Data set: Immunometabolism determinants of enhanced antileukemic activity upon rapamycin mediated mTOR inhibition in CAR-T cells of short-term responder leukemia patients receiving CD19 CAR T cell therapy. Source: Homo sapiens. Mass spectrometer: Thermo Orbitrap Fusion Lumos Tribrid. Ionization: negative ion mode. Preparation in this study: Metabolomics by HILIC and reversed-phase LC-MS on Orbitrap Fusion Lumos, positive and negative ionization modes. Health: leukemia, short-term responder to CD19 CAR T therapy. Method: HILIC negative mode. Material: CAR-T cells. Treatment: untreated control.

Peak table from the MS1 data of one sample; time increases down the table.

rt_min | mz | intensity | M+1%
1.86 | 485.0003 | 8.0e4 | -
1.86 | 246.9843 | 5.2e4 | -
1.86 | 305.1718 | 4.6e4 | -
1.86 | 345.1558 | 4.4e4 | -
1.87 | 142.0203 | 1.1e5 | -
1.87 | 429.3376 | 5.4e4 | -
1.87 | 311.2230 | 4.4e4 | -
1.87 | 118.9695 | 4.4e4 | -
1.88 | 149.0244 | 4.1e4 | -
1.89 | 263.9498 | 3.8e5 | -
1.89 | 271.2279 | 2.4e5 | 19
1.89 | 241.9964 | 2.0e5 | -
1.89 | 393.2779 | 5.7e4 | -
1.89 | 419.0521 | 5.7e4 | -
1.89 | 92.9280 | 4.8e4 | -
1.89 | 254.9611 | 4.4e4 | -
1.89 | 288.9805 | 4.1e4 | -
1.89 | 283.1553 | 4.1e4 | -
1.90 | 365.2674 | 1.5e5 | -
1.90 | 427.3220 | 9.8e4 | -
1.90 | 295.1819 | 7.8e4 | -
1.90 | 229.0578 | 7.8e4 | -
1.92 | 257.2123 | 1.2e5 | -
1.92 | 112.9895 | 1.1e5 | -
1.92 | 744.5567 | 8.0e4 | -
1.92 | 303.1813 | 7.1e4 | -
1.92 | 130.9573 | 5.6e4 | -
1.92 | 194.9886 | 4.2e4 | -
1.93 | 255.1236 | 5.1e4 | -
1.93 | 203.1111 | 5.1e4 | -
1.94 | 269.1312 | 8.8e4 | -
1.94 | 333.1557 | 4.2e4 | -
1.95 | 72.9931 | 2.1e5 | -
1.95 | 191.0198 | 1.7e5 | -
1.95 | 207.0510 | 5.1e4 | -
1.95 | 298.0471 | 4.9e4 | -
1.95 | 126.0560 | 4.3e4 | -
1.96 | 288.9884 | 1.5e5 | -
1.96 | 256.9611 | 9.0e4 | -
1.96 | 115.0260 | 6.9e4 | -
1.97 | 143.0714 | 4.7e5 | 7
1.97 | 265.9469 | 1.3e5 | -
1.97 | 243.1965 | 9.9e4 | -
1.97 | 173.0455 | 6.1e4 | -
1.97 | 283.1917 | 5.5e4 | -
1.97 | 116.9235 | 5.4e4 | -
1.98 | 375.1791 | 9.7e4 | -
1.98 | 337.2363 | 8.7e4 | -
1.98 | 241.0726 | 7.4e4 | -
1.98 | 361.0568 | 5.5e4 | -
1.98 | 96.0091 | 4.2e4 | -
1.99 | 114.0656 | 1.5e5 | -
1.99 | 131.0728 | 1.2e5 | -
1.99 | 271.9630 | 9.8e4 | -
1.99 | 114.9204 | 5.2e4 | -
2.00 | 214.0792 | 1.4e5 | -
2.00 | 96.9696 | 1.4e5 | -
2.00 | 116.9318 | 1.1e5 | -
2.00 | 87.0830 | 5.2e4 | -
2.00 | 112.0041 | 4.9e4 | -
2.00 | 271.1551 | 4.2e4 | -
2.01 | 135.0451 | 2.1e5 | -
2.01 | 369.9974 | 1.1e5 | -
2.02 | 114.9206 | 5.2e4 | -
2.03 | 225.7960 | 4.2e4 | -
2.05 | 341.9661 | 1.1e5 | -
2.05 | 136.8629 | 5.2e4 | -
2.07 | 163.0612 | 1.4e5 | -
2.07 | 116.9328 | 1.1e5 | -
2.07 | 289.1656 | 7.3e4 | -
2.07 | 204.1240 | 4.7e4 | -
2.07 | 360.1304 | 4.4e4 | -
2.07 | 133.0143 | 4.4e4 | -
2.08 | 333.1112 | 3.3e5 | -
2.08 | 335.1083 | 1.3e5 | -
2.08 | 243.1601 | 1.2e5 | -
2.08 | 271.1915 | 9.4e4 | -
2.08 | 116.9328 | 8.5e4 | -
2.08 | 607.4234 | 4.8e4 | -
2.09 | 112.9929 | 4.1e4 | -
2.09 | 270.2520 | 4.1e4 | -
2.11 | 334.1145 | 6.7e4 | -
2.11 | 158.9313 | 6.2e4 | -
2.11 | 114.9205 | 5.7e4 | -
2.11 | 263.0230 | 4.8e4 | -
2.11 | 172.0979 | 4.5e4 | -
2.12 | 229.1810 | 7.5e4 | -
2.13 | 287.9697 | 6.9e4 | -
2.13 | 78.9591 | 6.7e4 | -
2.13 | 768.5540 | 4.2e4 | -
2.14 | 198.1136 | 4.3e4 | -
2.16 | 166.0509 | 1.1e5 | -
2.16 | 283.9632 | 4.6e4 | -
2.16 | 288.9804 | 4.1e4 | -
2.17 | 80.9652 | 8.5e4 | -
2.18 | 160.9374 | 2.2e5 | -
2.18 | 305.9868 | 4.7e4 | -
2.18 | 121.9719 | 4.1e4 | -
2.21 | 758.5800 | 1.6e5 | 56
2.21 | 698.5586 | 1.3e5 | 36
2.21 | 83.0251 | 1.1e5 | -
2.21 | 116.9724 | 1.0e5 | -
2.21 | 124.0016 | 4.9e4 | -
2.21 | 293.1952 | 4.2e4 | -
2.22 | 734.5358 | 6.6e4 | -
2.24 | 214.1448 | 2.9e5 | 12
2.24 | 213.1860 | 4.5e4 | -
2.25 | 275.1499 | 6.8e4 | -
2.25 | 125.0356 | 5.7e4 | -
2.26 | 112.9991 | 1.4e5 | -
2.27 | 145.0506 | 1.4e5 | -
2.27 | 112.0153 | 1.1e5 | -
2.27 | 114.9202 | 5.2e4 | -
2.28 | 136.9912 | 1.3e5 | -
2.28 | 291.1238 | 4.5e4 | -
2.29 | 263.9399 | 4.1e5 | -
2.29 | 158.9464 | 9.0e4 | -
2.30 | 196.9944 | 1.5e5 | -
2.30 | 232.9247 | 1.4e5 | -
2.30 | 285.8880 | 1.4e5 | -
2.30 | 216.8537 | 8.9e4 | -
2.30 | 217.0030 | 5.3e4 | -
2.32 | 180.0578 | 5.7e4 | -
2.32 | 297.2799 | 5.3e4 | -
2.32 | 217.1081 | 4.8e4 | -
2.32 | 288.0293 | 4.7e4 | -
2.33 | 116.0100 | 1.6e5 | -
2.33 | 447.1347 | 1.3e5 | -
2.33 | 257.1759 | 9.9e4 | -
2.33 | 112.9810 | 8.5e4 | -
2.33 | 116.9235 | 7.6e4 | -
2.33 | 371.0661 | 6.6e4 | -
2.34 | 257.9473 | 1.1e5 | -
2.34 | 131.0350 | 9.0e4 | -
2.34 | 173.0042 | 7.4e4 | -
2.34 | 221.0307 | 6.0e4 | -
2.34 | 144.0666 | 5.4e4 | -
2.34 | 94.9950 | 4.4e4 | -
2.34 | 118.9695 | 4.1e4 | -
2.35 | 112.9814 | 1.0e5 | -
2.36 | 156.0014 | 1.0e5 | -
2.36 | 114.9206 | 5.3e4 | -
2.37 | 379.2521 | 1.2e5 | -
2.37 | 323.9612 | 9.4e4 | -
2.37 | 158.9327 | 7.4e4 | -
2.37 | 259.1186 | 5.4e4 | -
2.37 | 299.1865 | 4.5e4 | -
2.37 | 341.1962 | 4.1e4 | -
2.38 | 116.9337 | 1.1e5 | -
2.38 | 142.9441 | 4.7e4 | -
2.40 | 238.9129 | 4.7e4 | -
2.41 | 116.9327 | 1.0e5 | -
2.41 | 121.0777 | 4.2e4 | -
2.44 | 419.2572 | 2.6e5 | 24
2.45 | 329.1525 | 7.5e4 | -
2.45 | 134.0070 | 6.8e4 | -
2.48 | 118.9269 | 3.2e5 | -
2.48 | 112.9892 | 1.5e5 | -
2.48 | 116.9321 | 1.3e5 | -
2.50 | 750.5450 | 1.0e5 | -
2.50 | 786.5089 | 4.7e4 | -
2.51 | 197.0820 | 4.1e4 | -
2.52 | 112.9901 | 1.3e5 | -
2.53 | 391.2257 | 1.9e5 | 21
2.53 | 789.5108 | 4.6e4 | -
2.53 | 337.3114 | 4.5e4 | -
2.54 | 241.0720 | 4.8e4 | -
2.54 | 123.0564 | 4.1e4 | -
2.55 | 751.5489 | 5.5e4 | -
2.55 | 762.5072 | 4.1e4 | -
2.55 | 114.9204 | 4.7e4 | -
2.56 | 288.0239 | 5.7e4 | -
2.57 | 288.0133 | 2.1e5 | -
2.57 | 112.9900 | 1.2e5 | -
2.57 | 146.0459 | 7.6e4 | -
2.57 | 208.0476 | 7.5e4 | -
2.57 | 723.5177 | 4.6e4 | -
2.59 | 159.0299 | 7.1e4 | -
2.61 | 200.1292 | 6.8e4 | -
2.61 | 168.9994 | 4.4e4 | -
2.61 | 125.0972 | 4.3e4 | -
2.61 | 765.5275 | 4.2e4 | -
2.63 | 243.1602 | 2.8e5 | 15
2.63 | 145.0870 | 1.1e5 | -
2.63 | 158.0612 | 5.6e4 | -
2.63 | 234.1581 | 4.4e4 | -
2.64 | 135.0122 | 8.1e4 | -
2.64 | 255.0875 | 5.1e4 | -
2.65 | 86.0248 | 1.1e5 | -
2.66 | 147.0299 | 3.7e5 | -
2.66 | 722.5142 | 9.1e4 | -
2.66 | 310.2024 | 8.8e4 | -
2.66 | 767.5251 | 6.7e4 | -
2.66 | 790.5401 | 6.4e4 | -
2.67 | 183.0062 | 1.2e5 | -
2.67 | 150.0561 | 9.4e4 | -
2.67 | 185.0036 | 5.0e4 | -
2.67 | 120.0203 | 4.8e4 | -
2.69 | 217.0628 | 4.8e4 | -
2.69 | 169.0700 | 4.4e4 | -
2.70 | 227.1289 | 1.3e5 | -
2.70 | 791.5249 | 5.5e4 | -
2.72 | 149.0608 | 4.5e5 | 14
2.72 | 168.0666 | 4.5e5 | -
2.72 | 313.1294 | 3.9e5 | 15
2.72 | 349.1061 | 1.6e5 | -
2.72 | 135.0601 | 1.3e5 | -
2.72 | 227.0925 | 9.2e4 | -
2.72 | 373.1504 | 5.7e4 | -
2.72 | 376.1251 | 5.6e4 | -
2.73 | 102.0277 | 2.6e5 | -
2.73 | 351.1029 | 5.8e4 | -
2.73 | 211.0589 | 4.7e4 | -
2.74 | 144.0455 | 9.5e4 | -
2.74 | 745.5308 | 4.7e4 | -
2.74 | 327.1635 | 4.1e4 | -
2.74 | 114.9205 | 5.7e4 | -
2.74 | 255.1239 | 4.7e4 | -
2.75 | 123.0564 | 4.1e4 | -
2.77 | 113.0244 | 4.5e5 | -
2.77 | 131.0350 | 3.0e5 | -
2.77 | 241.0832 | 4.7e4 | -
2.78 | 741.5280 | 2.3e5 | -
2.79 | 738.5090 | 5.5e4 | -
2.79 | 266.1609 | 5.2e4 | -
2.79 | 311.2230 | 5.0e4 | -
2.79 | 270.2156 | 4.1e4 | -
2.80 | 101.0245 | 4.8e5 | -
2.80 | 114.9493 | 1.9e5 | -
2.80 | 114.9206 | 5.3e4 | -
2.82 | 88.0126 | 4.6e4 | -
2.82 | 217.0118 | 4.1e4 | -
2.83 | 120.0568 | 2.5e5 | -
2.83 | 248.0801 | 1.7e5 | -
2.83 | 121.9719 | 6.9e4 | -
2.84 | 131.0350 | 4.5e5 | -
2.84 | 94.9950 | 4.5e4 | -
2.85 | 112.9898 | 1.3e5 | -
2.85 | 299.1136 | 5.1e4 | -
2.86 | 114.9203 | 4.9e4 | -
2.86 | 264.9508 | 4.6e4 | -
2.86 | 302.0097 | 4.1e4 | -
2.87 | 116.9335 | 1.3e5 | -
2.87 | 185.0125 | 5.3e4 | -
2.88 | 328.1683 | 5.3e4 | -
2.89 | 254.9611 | 4.4e4 | -
2.90 | 115.0150 | 7.1e4 | -
2.90 | 264.9402 | 6.6e4 | -
2.90 | 248.5817 | 5.8e4 | -
2.91 | 775.5502 | 9.8e4 | 55
2.91 | 154.9475 | 5.7e4 | -
2.91 | 785.5346 | 4.9e4 | -
2.91 | 133.0506 | 4.1e4 | -
2.92 | 136.8629 | 1.1e5 | -
2.92 | 773.5344 | 5.1e4 | -
2.93 | 202.9576 | 5.3e4 | -
2.95 | 268.1303 | 4.5e4 | -
2.95 | 215.0143 | 3.1e5 | -
2.95 | 315.1813 | 4.6e4 | -
2.96 | 287.9794 | 2.5e5 | -
2.96 | 172.9579 | 2.4e5 | -
2.97 | 126.0560 | 4.1e4 | -
2.98 | 153.0899 | 5.6e4 | -
2.98 | 114.9206 | 5.3e4 | -
2.98 | 105.9605 | 4.1e4 | -
2.99 | 187.0612 | 5.2e4 | -
2.99 | 214.8327 | 4.4e4 | -
2.99 | 103.0132 | 4.1e4 | -
3.00 | 140.9863 | 1.1e5 | -
3.00 | 158.9331 | 5.2e4 | -
3.00 | 180.0380 | 4.2e4 | -
3.01 | 743.5248 | 4.1e5 | -
3.01 | 201.9575 | 3.8e5 | -
3.01 | 747.5197 | 3.4e5 | 48
3.01 | 761.5350 | 2.4e5 | 48
3.01 | 237.0617 | 2.3e5 | -
3.01 | 285.9793 | 8.2e4 | -
3.01 | 461.3124 | 5.4e4 | -
3.01 | 758.5361 | 4.9e4 | -
3.01 | 349.1061 | 4.1e4 | -
3.02 | 313.1295 | 1.2e5 | -
3.02 | 221.8005 | 9.5e4 | -
3.02 | 287.9697 | 8.3e4 | -
3.02 | 88.0151 | 5.6e4 | -
3.04 | 240.0362 | 6.6e4 | -
3.04 | 149.0608 | 1.6e5 | -
3.04 | 245.8449 | 4.1e4 | -
3.05 | 116.9335 | 1.8e5 | -
3.05 | 223.7983 | 1.6e5 | -
3.05 | 121.0777 | 9.8e4 | -
3.05 | 136.9670 | 7.2e4 | -
3.05 | 247.8429 | 6.3e4 | -
3.05 | 215.1652 | 5.1e4 | -
3.05 | 116.0434 | 4.2e4 | -
3.06 | 119.0652 | 4.9e4 | -
3.07 | 112.9892 | 1.4e5 | -
3.07 | 158.9467 | 9.1e4 | -
3.08 | 288.0096 | 9.8e4 | -
3.08 | 114.0278 | 9.1e4 | -
3.08 | 220.0463 | 6.4e4 | -
3.09 | 71.0138 | 1.8e5 | -
3.10 | 237.0913 | 4.1e4 | -
3.11 | 149.0456 | 3.8e5 | -
3.11 | 116.0354 | 3.3e5 | -
3.11 | 117.0193 | 2.2e5 | -
3.11 | 195.0448 | 2.0e5 | -
3.11 | 229.1445 | 1.3e5 | -
3.11 | 214.0205 | 7.1e4 | -
3.11 | 208.9843 | 4.6e4 | -
3.11 | 90.0278 | 4.3e4 | -
3.12 | 178.0439 | 4.1e4 | -
3.13 | 214.0301 | 5.3e4 | -
3.14 | 120.0714 | 8.8e4 | -
3.14 | 222.0490 | 7.1e4 | -
3.15 | 247.1188 | 5.6e4 | -
3.15 | 239.0527 | 4.8e4 | -
3.15 | 745.5309 | 4.5e4 | -
3.16 | 85.0295 | 3.7e5 | -
3.16 | 176.8174 | 2.1e5 | -
3.16 | 166.0145 | 4.2e4 | -
3.17 | 269.7459 | 5.2e4 | -
3.17 | 114.9205 | 4.7e4 | -
3.18 | 287.9793 | 2.5e5 | -
3.19 | 171.8477 | 9.9e4 | -
3.19 | 345.9999 | 6.9e4 | -
3.20 | 176.0565 | 1.9e5 | -
3.20 | 255.9827 | 7.6e4 | -
3.20 | 116.9235 | 7.5e4 | -
3.20 | 257.9807 | 6.6e4 | -
3.21 | 186.1136 | 2.2e5 | -
3.21 | 224.7629 | 1.6e5 | -
3.21 | 258.9646 | 1.3e5 | -
3.21 | 256.9668 | 1.3e5 | -
3.21 | 220.7669 | 9.5e4 | -
3.21 | 158.9314 | 6.2e4 | -
3.22 | 178.8442 | 1.8e5 | -
3.22 | 180.8130 | 1.6e5 | -
3.22 | 307.8995 | 9.6e4 | -
3.22 | 309.8973 | 8.5e4 | -
3.23 | 178.8153 | 3.4e5 | -
3.23 | 169.8496 | 2.9e5 | -
3.23 | 74.0329 | 4.5e4 | -
3.24 | 202.8598 | 1.2e5 | -
3.24 | 200.8618 | 7.8e4 | -
3.24 | 373.1021 | 4.3e4 | -
3.25 | 222.7648 | 2.1e5 | -
3.25 | 180.8421 | 1.7e5 | -
3.25 | 204.8579 | 4.1e4 | -
3.27 | 167.8515 | 2.0e5 | -
3.27 | 164.0367 | 7.2e4 | -
3.28 | 212.0331 | 1.5e5 | -
3.29 | 114.9204 | 5.1e4 | -
3.30 | 267.7479 | 6.6e4 | -
3.31 | 341.1071 | 6.3e4 | -
3.31 | 114.9204 | 4.5e4 | -
3.33 | 137.0357 | 1.0e5 | -
3.33 | 112.9811 | 8.8e4 | -
3.33 | 158.9314 | 5.7e4 | -
3.34 | 164.0369 | 8.8e4 | -
3.34 | 133.0506 | 4.7e4 | -
3.34 | 123.0564 | 4.3e4 | -
3.34 | 112.9819 | 9.0e4 | -
3.34 | 116.9248 | 7.4e4 | -
3.34 | 158.9327 | 6.2e4 | -
3.35 | 158.9479 | 7.5e4 | -
3.37 | 342.0913 | 1.8e5 | -
3.37 | 247.8429 | 6.0e4 | -
3.39 | 112.0041 | 4.4e4 | -
3.40 | 112.9902 | 1.3e5 | -
3.40 | 288.0096 | 8.1e4 | -
3.40 | 200.0023 | 5.6e4 | -
3.40 | 182.9971 | 4.1e4 | -
3.41 | 123.9021 | 4.5e5 | -
3.41 | 136.0485 | 1.0e5 | -
3.41 | 421.2728 | 6.6e4 | -
3.42 | 449.1502 | 6.6e4 | -
3.42 | 297.2799 | 5.5e4 | -
3.42 | 765.5094 | 4.1e4 | -
3.44 | 228.0281 | 9.7e4 | -
3.45 | 255.0471 | 6.3e4 | -
3.46 | 112.9893 | 1.3e5 | -
3.49 | 103.9567 | 1.6e5 | -
3.49 | 357.1022 | 7.3e4 | -
3.49 | 271.1915 | 4.3e4 | -
3.50 | 116.9335 | 1.5e5 | -
3.50 | 351.2206 | 4.1e4 | -
3.51 | 123.9020 | 4.5e5 | -
3.51 | 160.9374 | 2.2e5 | -
3.51 | 97.0408 | 6.4e4 | -
3.54 | 158.9465 | 7.5e4 | -
3.54 | 246.9842 | 4.4e4 | -
3.55 | 791.5243 | 5.0e4 | -
3.55 | 337.3113 | 4.1e4 | -
3.56 | 114.9205 | 5.8e4 | -
3.57 | 125.8999 | 2.2e5 | -
3.58 | 131.0714 | 1.6e5 | -
3.58 | 287.9698 | 5.5e4 | -
3.58 | 288.0293 | 4.7e4 | -
3.60 | 116.0100 | 1.9e5 | -
3.61 | 768.5275 | 4.6e4 | -
